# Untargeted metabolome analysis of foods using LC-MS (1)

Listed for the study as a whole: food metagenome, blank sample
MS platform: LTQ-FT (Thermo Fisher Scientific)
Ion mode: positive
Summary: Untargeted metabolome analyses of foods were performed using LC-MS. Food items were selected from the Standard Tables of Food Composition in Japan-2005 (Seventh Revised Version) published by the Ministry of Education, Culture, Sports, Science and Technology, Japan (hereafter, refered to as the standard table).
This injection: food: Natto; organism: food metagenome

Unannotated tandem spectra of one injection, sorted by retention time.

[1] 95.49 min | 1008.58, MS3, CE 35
(419.073 14) / (550.371 16) / (631.383 21) / (649.264 47) / (685.336 100) / (746.462 17) / (764.355 17) / (782.516 13) / (822.684 12) / (866.819 15) / (877.443 35) / (895.673 15) / (897.691 16) / (990.431 18)

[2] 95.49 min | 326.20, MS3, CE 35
(239.014 8) / (252.405 9) / (280.318 100) / (298.154 8)

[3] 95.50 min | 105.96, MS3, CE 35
(59.899 100) / (88.015 31)

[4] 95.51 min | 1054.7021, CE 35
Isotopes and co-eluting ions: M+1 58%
(369.241 43) / (598.515 34) / (599.478 42) / (600.326 50) / (685.524 50) / (686.462 36) / (687.684 40) / (808.721 26) / (826.631 24) / (905.731 28) / (1008.981 31) / (1017.490 35) / (1035.772 100) / (1036.795 60)

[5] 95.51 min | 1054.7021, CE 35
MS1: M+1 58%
(441.459 41) / (457.700 61) / (458.537 25) / (484.405 39) / (553.382 49) / (555.340 48) / (600.409 39) / (601.692 28) / (662.411 100) / (686.486 70) / (700.601 29) / (816.428 37) / (1036.763 28) / (1037.830 43)

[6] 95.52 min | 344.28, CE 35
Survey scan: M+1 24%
(105.867 71) / (213.020 4) / (239.038 3) / (298.098 4) / (326.235 100) / (327.400 10)

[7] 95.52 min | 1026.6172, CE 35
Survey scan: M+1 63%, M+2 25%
(454.880 7) / (573.388 9) / (686.464 12) / (703.389 51) / (704.500 100) / (797.529 7) / (799.497 8) / (850.641 7) / (868.613 8) / (896.461 28) / (914.441 14) / (999.583 7) / (1008.684 10) / (1009.638 81)

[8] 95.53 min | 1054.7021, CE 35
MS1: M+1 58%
(400.039 40) / (427.360 24) / (441.763 23) / (683.438 22) / (695.064 37) / (705.318 29) / (719.463 99) / (828.691 28) / (943.427 28) / (957.405 33) / (975.138 24) / (992.676 38) / (1028.352 33) / (1038.385 100)

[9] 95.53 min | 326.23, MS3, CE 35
(239.121 9) / (248.249 2) / (252.271 9) / (258.964 2) / (280.285 100) / (297.974 4) / (308.243 3)

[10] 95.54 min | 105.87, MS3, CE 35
(59.955 100) / (87.975 62)

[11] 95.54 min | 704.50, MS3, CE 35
(346.302 46) / (441.244 48) / (442.250 100) / (454.978 33) / (459.150 70) / (460.301 47) / (480.310 24) / (510.021 24) / (554.116 23) / (555.380 77) / (573.343 66) / (587.284 36) / (591.305 20) / (686.428 59)

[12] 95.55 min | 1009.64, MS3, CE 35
(552.377 23) / (664.747 26) / (685.630 14) / (686.574 67) / (733.785 22) / (781.330 16) / (832.352 29) / (850.253 25) / (860.574 36) / (877.678 18) / (893.003 38) / (894.132 15) / (963.215 15) / (991.586 100)

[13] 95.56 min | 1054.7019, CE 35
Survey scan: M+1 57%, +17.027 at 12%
(290.181 30) / (573.305 34) / (584.446 46) / (681.774 37) / (686.389 52) / (687.602 53) / (693.437 28) / (696.073 46) / (704.435 54) / (810.833 46) / (1018.949 37) / (1019.647 25) / (1037.019 100) / (1037.644 61)

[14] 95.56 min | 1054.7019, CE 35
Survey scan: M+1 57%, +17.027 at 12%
(416.354 16) / (524.532 24) / (588.027 17) / (598.562 22) / (686.456 20) / (705.593 23) / (711.201 23) / (719.231 74) / (719.867 18) / (925.345 17) / (943.336 38) / (1036.512 17) / (1038.498 100) / (1039.450 27)

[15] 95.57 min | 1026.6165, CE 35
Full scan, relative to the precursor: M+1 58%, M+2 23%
(569.410 11) / (667.392 9) / (685.508 8) / (686.519 8) / (703.303 61) / (704.485 100) / (781.700 8) / (878.357 13) / (895.699 9) / (896.483 17) / (914.431 13) / (981.371 11) / (1008.431 16) / (1009.613 88)

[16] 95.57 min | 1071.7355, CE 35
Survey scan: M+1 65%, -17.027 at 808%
(620.723 10) / (656.443 12) / (712.266 13) / (720.577 69) / (729.527 11) / (745.379 12) / (808.649 28) / (842.731 33) / (922.638 18) / (926.921 14) / (940.778 17) / (957.642 18) / (1007.710 31) / (1053.352 100)

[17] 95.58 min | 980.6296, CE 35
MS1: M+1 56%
(413.300 11) / (508.160 7) / (526.363 7) / (568.311 11) / (639.377 22) / (657.397 100) / (685.546 34) / (736.522 8) / (752.448 12) / (803.445 6) / (821.413 23) / (849.529 31) / (867.556 29) / (962.521 71)

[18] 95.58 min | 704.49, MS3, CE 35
(229.171 28) / (248.111 27) / (379.162 60) / (411.293 23) / (442.282 78) / (446.156 26) / (459.547 59) / (460.461 51) / (509.009 27) / (554.481 21) / (555.371 72) / (573.668 52) / (668.569 49) / (686.566 100)

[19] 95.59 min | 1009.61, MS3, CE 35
(550.042 15) / (650.168 16) / (668.393 21) / (685.389 44) / (686.631 100) / (780.392 19) / (790.683 17) / (795.263 26) / (797.445 21) / (850.495 16) / (860.692 19) / (874.213 23) / (893.046 23) / (896.733 25)

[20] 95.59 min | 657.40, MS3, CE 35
(297.006 7) / (367.304 20) / (395.104 15) / (413.127 100) / (431.322 16) / (455.518 6) / (480.108 13) / (481.189 12) / (498.384 14) / (508.219 41) / (526.259 65) / (544.307 13) / (621.404 8) / (639.484 19)

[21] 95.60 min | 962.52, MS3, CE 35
(325.568 13) / (391.511 11) / (413.507 12) / (602.679 18) / (639.454 100) / (667.405 31) / (718.192 35) / (732.457 15) / (734.577 30) / (803.497 26) / (831.440 72) / (849.522 63) / (916.647 25) / (944.493 19)

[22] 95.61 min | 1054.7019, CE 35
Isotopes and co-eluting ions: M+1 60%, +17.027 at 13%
(552.293 15) / (695.315 14) / (705.500 27) / (719.436 63) / (778.314 10) / (877.790 14) / (924.254 16) / (925.615 16) / (943.510 21) / (974.468 9) / (989.672 12) / (992.599 31) / (1020.603 13) / (1038.565 100)

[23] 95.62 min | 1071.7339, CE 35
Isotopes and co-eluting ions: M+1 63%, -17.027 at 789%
(441.718 17) / (476.315 14) / (693.624 15) / (702.434 19) / (707.679 13) / (719.487 100) / (720.538 63) / (876.760 14) / (958.622 48) / (982.652 15) / (989.826 19) / (1007.834 45) / (1035.706 26) / (1053.545 78)

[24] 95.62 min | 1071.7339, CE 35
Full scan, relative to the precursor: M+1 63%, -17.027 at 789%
(476.218 19) / (675.833 13) / (694.533 15) / (707.568 73) / (719.490 13) / (720.441 15) / (811.230 42) / (828.547 90) / (913.334 16) / (960.059 15) / (973.706 31) / (1008.892 25) / (1054.405 100) / (1055.346 28)

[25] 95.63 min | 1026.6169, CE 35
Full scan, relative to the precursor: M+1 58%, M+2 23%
(441.202 10) / (572.311 14) / (668.446 12) / (685.359 20) / (686.453 17) / (703.362 100) / (704.517 88) / (878.643 13) / (895.408 22) / (896.475 21) / (913.445 15) / (914.501 26) / (1008.617 24) / (1009.616 81)

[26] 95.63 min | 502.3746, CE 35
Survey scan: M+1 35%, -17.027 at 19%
(359.262 4) / (485.248 100)

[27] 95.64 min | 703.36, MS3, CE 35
(245.192 16) / (413.409 17) / (441.145 89) / (459.354 100) / (473.106 45) / (496.275 14) / (526.260 17) / (527.368 24) / (536.317 28) / (554.357 57) / (572.282 85) / (654.736 29) / (667.437 15) / (685.484 72)

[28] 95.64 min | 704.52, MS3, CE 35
(324.322 21) / (347.164 18) / (409.385 17) / (413.988 21) / (424.310 17) / (441.292 39) / (442.337 30) / (459.295 30) / (460.421 24) / (474.142 18) / (525.489 20) / (527.011 26) / (573.468 100) / (686.434 65)

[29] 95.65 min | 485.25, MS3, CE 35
(165.143 8) / (167.319 2) / (220.797 3) / (271.016 3) / (291.206 20) / (317.285 4) / (334.566 4) / (335.261 11) / (359.243 100)

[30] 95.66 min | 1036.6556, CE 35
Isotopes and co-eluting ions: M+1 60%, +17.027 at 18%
(441.345 9) / (465.109 9) / (536.125 6) / (578.271 37) / (596.374 8) / (667.437 10) / (677.375 63) / (685.473 100) / (695.449 8) / (792.357 10) / (877.396 6) / (905.350 28) / (923.342 11) / (1018.591 54)

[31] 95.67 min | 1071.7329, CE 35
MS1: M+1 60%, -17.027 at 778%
(492.933 11) / (596.981 20) / (640.003 11) / (676.486 17) / (701.406 16) / (719.405 20) / (720.474 54) / (729.110 13) / (730.861 17) / (890.962 9) / (1007.360 59) / (1026.399 19) / (1035.691 15) / (1053.533 100)

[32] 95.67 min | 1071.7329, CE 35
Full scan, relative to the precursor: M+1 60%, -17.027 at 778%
(590.721 24) / (622.550 20) / (701.398 19) / (721.378 88) / (810.597 27) / (828.645 21) / (895.696 19) / (912.593 33) / (941.566 69) / (959.774 100) / (963.500 24) / (1001.014 30) / (1054.731 80) / (1055.494 22)

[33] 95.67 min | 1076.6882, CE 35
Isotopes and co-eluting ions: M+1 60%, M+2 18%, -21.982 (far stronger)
(391.308 3) / (463.388 12) / (481.422 2) / (594.459 8) / (707.623 63) / (760.718 11) / (814.569 2) / (832.547 100) / (850.574 2) / (878.589 3) / (963.680 32) / (1058.751 9)

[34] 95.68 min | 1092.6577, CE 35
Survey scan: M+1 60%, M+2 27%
(479.261 5) / (610.322 5) / (723.541 47) / (750.469 2) / (776.680 4) / (848.488 100) / (979.729 19) / (1028.770 7) / (1074.609 8)

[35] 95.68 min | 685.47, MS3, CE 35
(227.162 18) / (326.115 30) / (342.230 22) / (395.090 44) / (423.331 58) / (441.341 100) / (455.227 28) / (459.293 23) / (508.157 42) / (526.288 15) / (536.277 33) / (554.291 62) / (572.427 34) / (667.510 28)

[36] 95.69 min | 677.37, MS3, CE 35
(447.149 5) / (465.086 26) / (550.100 6) / (560.253 4) / (578.234 100)

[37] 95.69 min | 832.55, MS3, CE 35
(365.503 3) / (391.434 19) / (463.329 52) / (634.438 3) / (671.503 3) / (689.720 5) / (716.662 2) / (734.734 11) / (744.729 7) / (760.618 100) / (788.572 3)

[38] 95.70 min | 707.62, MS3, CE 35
(375.233 2) / (391.512 16) / (463.267 100) / (481.360 16) / (548.340 2) / (576.475 10) / (585.465 2) / (594.549 93) / (672.792 3) / (690.797 3)

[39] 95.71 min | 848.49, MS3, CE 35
(407.184 9) / (479.344 43) / (608.435 4) / (650.428 9) / (715.410 3) / (732.655 3) / (750.540 18) / (760.503 14) / (776.506 100) / (804.578 10) / (830.526 2)

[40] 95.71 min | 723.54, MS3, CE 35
(479.299 100) / (592.587 7) / (609.785 15) / (610.551 53) / (679.471 8) / (688.259 2)

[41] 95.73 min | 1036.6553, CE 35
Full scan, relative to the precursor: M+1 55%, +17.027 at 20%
(447.391 7) / (465.053 11) / (554.354 7) / (572.374 11) / (578.220 32) / (596.201 27) / (677.348 75) / (685.499 100) / (695.413 9) / (792.344 16) / (877.394 7) / (905.334 36) / (923.417 14) / (1018.487 57)

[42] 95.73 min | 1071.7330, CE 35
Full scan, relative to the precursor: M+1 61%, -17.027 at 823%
(344.884 11) / (572.455 25) / (707.665 28) / (713.310 22) / (721.904 12) / (745.573 12) / (794.693 20) / (810.282 19) / (959.847 24) / (984.622 12) / (1008.802 25) / (1027.715 16) / (1044.387 22) / (1054.467 100)

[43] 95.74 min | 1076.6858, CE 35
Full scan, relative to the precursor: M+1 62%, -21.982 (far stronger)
(463.366 14) / (594.462 10) / (707.615 57) / (760.632 9) / (832.645 100) / (878.614 2) / (945.634 2) / (963.190 2) / (963.825 32) / (1040.754 2) / (1058.844 8)

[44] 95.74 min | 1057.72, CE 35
(463.688 13) / (569.788 16) / (698.214 14) / (705.570 15) / (707.571 26) / (719.568 18) / (720.506 59) / (814.496 69) / (925.949 13) / (944.502 18) / (945.573 41) / (987.096 33) / (993.431 24) / (1039.574 100)

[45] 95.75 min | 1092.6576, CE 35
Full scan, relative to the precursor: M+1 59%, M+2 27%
(479.204 6) / (610.406 5) / (723.513 49) / (776.620 6) / (848.542 100) / (894.602 4) / (961.650 2) / (979.636 26) / (1028.754 10) / (1074.708 10)

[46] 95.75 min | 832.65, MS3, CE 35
(365.374 3) / (375.317 5) / (391.379 13) / (408.290 2) / (463.233 55) / (634.634 8) / (635.827 2) / (717.668 3) / (734.573 4) / (744.628 8) / (760.598 100) / (788.822 3) / (814.638 7)

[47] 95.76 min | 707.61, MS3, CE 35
(365.293 3) / (391.505 18) / (463.382 100) / (481.328 5) / (576.335 4) / (594.530 78) / (689.594 3)

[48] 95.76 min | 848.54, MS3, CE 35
(407.461 8) / (435.449 3) / (479.349 38) / (731.619 2) / (744.642 2) / (750.796 17) / (760.782 8) / (776.581 100) / (777.185 2) / (804.690 12) / (821.468 2)

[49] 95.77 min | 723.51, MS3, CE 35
(479.380 100) / (592.377 6) / (610.383 76) / (705.539 11)

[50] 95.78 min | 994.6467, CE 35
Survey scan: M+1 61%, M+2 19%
(441.223 14) / (536.291 8) / (554.362 17) / (635.338 5) / (653.104 4) / (667.466 10) / (685.558 100) / (750.492 5) / (766.609 6) / (835.432 10) / (845.469 5) / (863.487 19) / (881.466 17) / (976.633 48)

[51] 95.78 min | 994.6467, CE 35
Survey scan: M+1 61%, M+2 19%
(441.256 11) / (536.206 8) / (554.357 15) / (653.292 10) / (667.450 9) / (685.460 100) / (686.531 20) / (750.454 6) / (766.487 8) / (835.516 10) / (863.453 17) / (881.553 13) / (976.590 43) / (977.545 16)

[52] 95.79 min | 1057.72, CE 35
(582.051 26) / (697.875 31) / (706.407 42) / (719.741 29) / (720.662 60) / (814.449 26) / (898.612 26) / (926.416 48) / (946.161 65) / (993.579 31) / (1021.449 64) / (1029.718 27) / (1030.507 31) / (1039.474 100)

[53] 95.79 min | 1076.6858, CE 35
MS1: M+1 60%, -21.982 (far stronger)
(391.320 2) / (463.370 11) / (594.534 8) / (707.536 68) / (760.741 7) / (832.530 100) / (850.632 3) / (878.600 4) / (945.720 3) / (963.696 31) / (1058.711 9)

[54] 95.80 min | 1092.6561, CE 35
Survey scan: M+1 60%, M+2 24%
(479.289 6) / (610.490 7) / (723.479 52) / (776.602 6) / (848.490 100) / (894.484 3) / (961.617 2) / (979.029 4) / (979.750 21) / (1028.749 18) / (1056.681 2) / (1074.779 7)

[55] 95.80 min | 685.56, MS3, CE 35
(227.198 11) / (325.976 11) / (328.129 11) / (342.137 13) / (395.275 24) / (423.072 26) / (441.341 100) / (455.220 21) / (459.268 14) / (508.251 20) / (526.328 14) / (536.289 27) / (554.395 46) / (667.513 31)

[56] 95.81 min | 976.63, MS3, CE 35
(518.384 21) / (554.264 10) / (617.390 23) / (635.505 21) / (667.650 100) / (732.395 22) / (747.465 10) / (748.448 23) / (817.288 32) / (835.547 24) / (845.535 30) / (863.624 24) / (877.394 11) / (958.580 57)

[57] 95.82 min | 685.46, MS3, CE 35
(227.107 12) / (328.156 10) / (342.249 12) / (360.135 12) / (395.144 21) / (423.308 26) / (441.297 100) / (455.112 13) / (459.359 14) / (508.196 23) / (526.398 14) / (536.341 23) / (554.436 55) / (667.470 30)

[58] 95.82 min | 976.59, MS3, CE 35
(518.298 21) / (554.568 12) / (617.398 20) / (621.750 12) / (667.559 100) / (732.216 25) / (747.470 8) / (748.532 31) / (766.300 8) / (817.479 29) / (845.453 70) / (863.530 38) / (877.371 8) / (958.592 48)

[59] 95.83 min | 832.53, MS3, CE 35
(320.372 3) / (391.319 18) / (463.273 63) / (592.524 2) / (634.517 5) / (671.610 4) / (689.625 4) / (717.415 6) / (734.655 9) / (744.637 10) / (760.689 100) / (788.713 9) / (814.452 5)

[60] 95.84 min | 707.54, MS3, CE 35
(365.631 3) / (375.350 3) / (391.354 23) / (435.562 3) / (463.377 100) / (481.441 5) / (576.408 6) / (594.398 90)

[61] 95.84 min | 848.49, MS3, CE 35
(407.319 4) / (479.343 37) / (535.480 3) / (634.676 4) / (650.407 4) / (705.793 8) / (715.480 7) / (732.592 3) / (750.355 19) / (758.684 3) / (760.618 13) / (776.651 100) / (804.393 4) / (830.735 3)

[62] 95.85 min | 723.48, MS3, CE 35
(479.384 100) / (497.124 5) / (610.456 58) / (661.909 3)

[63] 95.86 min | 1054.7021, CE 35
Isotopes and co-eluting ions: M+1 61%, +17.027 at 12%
(518.504 31) / (576.474 46) / (598.304 68) / (657.761 26) / (685.617 100) / (708.321 29) / (811.414 16) / (826.827 24) / (868.473 37) / (903.221 42) / (1036.673 33)

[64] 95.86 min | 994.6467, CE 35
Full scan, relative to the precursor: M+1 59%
(441.305 12) / (536.215 7) / (554.327 16) / (635.402 5) / (653.317 9) / (667.463 10) / (685.429 100) / (750.541 5) / (766.494 8) / (835.489 10) / (845.399 4) / (863.500 20) / (881.478 17) / (976.562 43)

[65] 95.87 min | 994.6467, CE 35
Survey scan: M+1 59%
(441.205 10) / (536.287 10) / (554.296 15) / (653.368 8) / (667.421 12) / (685.456 100) / (686.474 8) / (750.439 5) / (766.458 6) / (835.421 10) / (863.427 14) / (881.428 17) / (976.558 45) / (977.650 6)

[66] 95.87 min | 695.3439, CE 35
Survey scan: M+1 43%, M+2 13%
(215.038 2) / (253.108 2) / (271.065 100) / (313.153 2) / (371.302 2) / (379.179 2) / (533.390 5) / (596.470 4) / (607.453 3) / (659.472 3) / (663.366 42) / (664.323 8) / (677.483 7)

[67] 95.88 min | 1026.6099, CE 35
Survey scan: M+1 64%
(441.017 6) / (568.422 10) / (572.355 6) / (586.203 9) / (667.405 9) / (685.434 15) / (703.410 100) / (867.432 6) / (877.306 7) / (895.411 15) / (911.596 6) / (913.409 19) / (1007.542 30) / (1008.625 47)

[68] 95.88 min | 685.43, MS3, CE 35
(227.184 11) / (326.189 12) / (342.208 16) / (395.164 22) / (423.256 25) / (441.373 100) / (455.228 15) / (459.419 16) / (508.129 16) / (509.304 12) / (526.425 15) / (536.381 33) / (554.402 49) / (667.459 25)

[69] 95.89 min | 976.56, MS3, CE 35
(405.303 22) / (518.221 16) / (536.496 20) / (617.323 31) / (621.106 18) / (653.433 18) / (667.508 100) / (732.498 57) / (748.418 27) / (817.278 21) / (845.535 51) / (863.513 54) / (948.646 17) / (958.619 76)

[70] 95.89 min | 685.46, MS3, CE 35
(227.053 9) / (328.113 9) / (342.104 11) / (395.123 25) / (423.059 30) / (441.248 100) / (455.319 20) / (459.224 10) / (508.296 20) / (526.384 15) / (536.265 22) / (554.418 55) / (649.427 9) / (667.368 37)

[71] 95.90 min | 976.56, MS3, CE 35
(405.190 12) / (423.068 8) / (518.436 21) / (536.365 13) / (554.296 10) / (617.221 29) / (667.546 100) / (732.344 24) / (748.410 28) / (817.361 27) / (845.471 38) / (863.577 20) / (948.634 12) / (958.670 38)

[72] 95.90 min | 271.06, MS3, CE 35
(144.982 4) / (147.104 7) / (149.057 29) / (152.955 64) / (155.301 3) / (158.945 3) / (169.207 11) / (187.148 15) / (215.111 100) / (224.872 14) / (229.044 2) / (243.148 54) / (253.109 65)

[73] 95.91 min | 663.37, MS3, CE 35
(495.283 4) / (551.312 54) / (607.341 100)

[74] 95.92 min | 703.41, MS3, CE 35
(226.908 75) / (246.241 55) / (377.911 60) / (395.287 35) / (423.134 62) / (459.208 43) / (477.198 38) / (526.026 79) / (554.358 100) / (570.552 42) / (572.741 35) / (586.185 55) / (609.084 92) / (657.410 48)

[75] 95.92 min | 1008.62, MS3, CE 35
(417.892 25) / (526.306 100) / (567.368 43) / (568.306 34) / (586.735 32) / (648.350 24) / (649.265 36) / (699.340 42) / (746.813 20) / (782.383 21) / (794.221 61) / (895.159 92) / (910.145 53) / (990.683 75)

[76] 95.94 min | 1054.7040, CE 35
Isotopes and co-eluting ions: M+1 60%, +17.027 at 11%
(406.137 16) / (561.371 25) / (572.486 11) / (586.602 18) / (600.766 9) / (919.914 100) / (1018.557 38) / (1037.082 16)

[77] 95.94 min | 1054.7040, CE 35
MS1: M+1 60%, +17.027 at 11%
(326.239 8) / (441.190 7) / (448.225 4) / (477.192 10) / (685.435 27) / (686.548 38) / (695.320 7) / (696.389 10) / (792.540 29) / (829.639 10) / (949.843 10) / (994.508 12) / (995.474 11) / (1037.462 100)

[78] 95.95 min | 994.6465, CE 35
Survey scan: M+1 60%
(423.180 5) / (441.301 11) / (536.155 7) / (554.385 18) / (635.414 5) / (653.332 9) / (667.458 11) / (685.420 100) / (750.396 9) / (766.532 7) / (835.548 11) / (863.509 17) / (881.521 18) / (976.546 47)

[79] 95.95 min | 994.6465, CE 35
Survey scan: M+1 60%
(441.308 13) / (536.269 9) / (554.295 18) / (635.405 6) / (653.445 10) / (667.433 11) / (685.425 100) / (686.450 16) / (766.483 6) / (835.477 11) / (863.469 18) / (881.512 15) / (976.568 46) / (977.625 13)

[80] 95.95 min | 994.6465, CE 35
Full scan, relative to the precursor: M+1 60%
(441.248 10) / (555.300 16) / (654.411 11) / (668.495 11) / (685.433 55) / (686.419 100) / (687.523 20) / (767.485 11) / (836.481 12) / (863.968 14) / (864.647 14) / (882.650 18) / (977.547 72) / (978.677 16)

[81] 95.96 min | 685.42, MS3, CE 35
(227.208 12) / (342.018 14) / (395.258 28) / (423.165 26) / (441.354 100) / (455.258 35) / (459.288 11) / (508.112 30) / (509.294 10) / (526.383 21) / (536.289 34) / (554.302 71) / (572.388 13) / (667.429 34)

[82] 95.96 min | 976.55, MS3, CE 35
(490.248 14) / (518.170 12) / (554.404 16) / (617.371 42) / (635.097 18) / (667.597 100) / (732.301 34) / (748.519 27) / (817.586 17) / (845.519 50) / (861.555 19) / (863.438 35) / (948.600 17) / (958.543 25)

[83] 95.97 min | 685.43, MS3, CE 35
(227.126 11) / (328.142 11) / (395.151 19) / (423.251 29) / (441.304 100) / (455.218 19) / (459.321 15) / (508.133 23) / (509.261 13) / (536.240 28) / (554.284 52) / (568.374 12) / (649.350 10) / (667.452 31)

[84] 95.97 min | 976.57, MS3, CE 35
(441.385 16) / (518.322 15) / (536.259 15) / (554.456 25) / (617.385 34) / (635.401 12) / (667.429 100) / (732.167 18) / (747.518 25) / (748.530 25) / (817.548 42) / (845.440 36) / (863.365 25) / (958.624 27)

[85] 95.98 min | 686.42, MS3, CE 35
(395.169 20) / (396.226 18) / (423.175 24) / (424.152 20) / (441.355 100) / (442.382 63) / (455.215 20) / (456.236 30) / (509.211 24) / (536.323 20) / (537.277 21) / (554.359 33) / (555.410 50) / (668.454 30)

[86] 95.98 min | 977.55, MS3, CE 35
(519.425 20) / (537.127 19) / (555.469 19) / (618.312 28) / (667.436 67) / (668.578 94) / (733.363 36) / (749.366 29) / (818.396 46) / (846.494 100) / (863.730 26) / (864.594 70) / (949.522 25) / (959.548 84)

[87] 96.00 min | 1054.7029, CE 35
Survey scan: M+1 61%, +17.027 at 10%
(355.294 14) / (359.993 14) / (453.185 11) / (477.157 11) / (497.825 12) / (596.614 26) / (677.457 16) / (685.495 74) / (800.040 10) / (866.022 12) / (920.855 12) / (923.655 52) / (995.840 11) / (1036.729 100)

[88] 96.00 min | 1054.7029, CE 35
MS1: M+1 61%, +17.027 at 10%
(508.487 5) / (592.605 5) / (596.431 16) / (685.431 100) / (686.418 20) / (694.937 8) / (695.553 42) / (696.680 13) / (811.387 5) / (923.382 24) / (924.312 6) / (983.686 5) / (1036.587 24) / (1037.559 17)

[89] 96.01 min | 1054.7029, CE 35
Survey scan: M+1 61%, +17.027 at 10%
(469.445 14) / (475.458 18) / (588.484 24) / (603.535 12) / (690.468 12) / (705.041 15) / (719.382 42) / (778.727 18) / (811.397 15) / (907.453 15) / (925.603 19) / (943.448 13) / (992.569 53) / (1038.520 100)

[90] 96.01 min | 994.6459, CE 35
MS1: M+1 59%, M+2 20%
(441.274 8) / (554.389 12) / (555.368 13) / (654.455 7) / (668.510 10) / (685.501 53) / (686.457 100) / (767.477 8) / (836.460 15) / (863.946 8) / (864.558 19) / (881.846 8) / (882.568 17) / (977.532 64)

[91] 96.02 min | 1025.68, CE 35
(296.310 8) / (539.518 6) / (651.451 8) / (669.569 4) / (674.357 7) / (687.819 11) / (688.615 13) / (779.344 4) / (797.049 12) / (814.056 6) / (864.642 5) / (989.771 5) / (1006.995 19) / (1007.660 100)
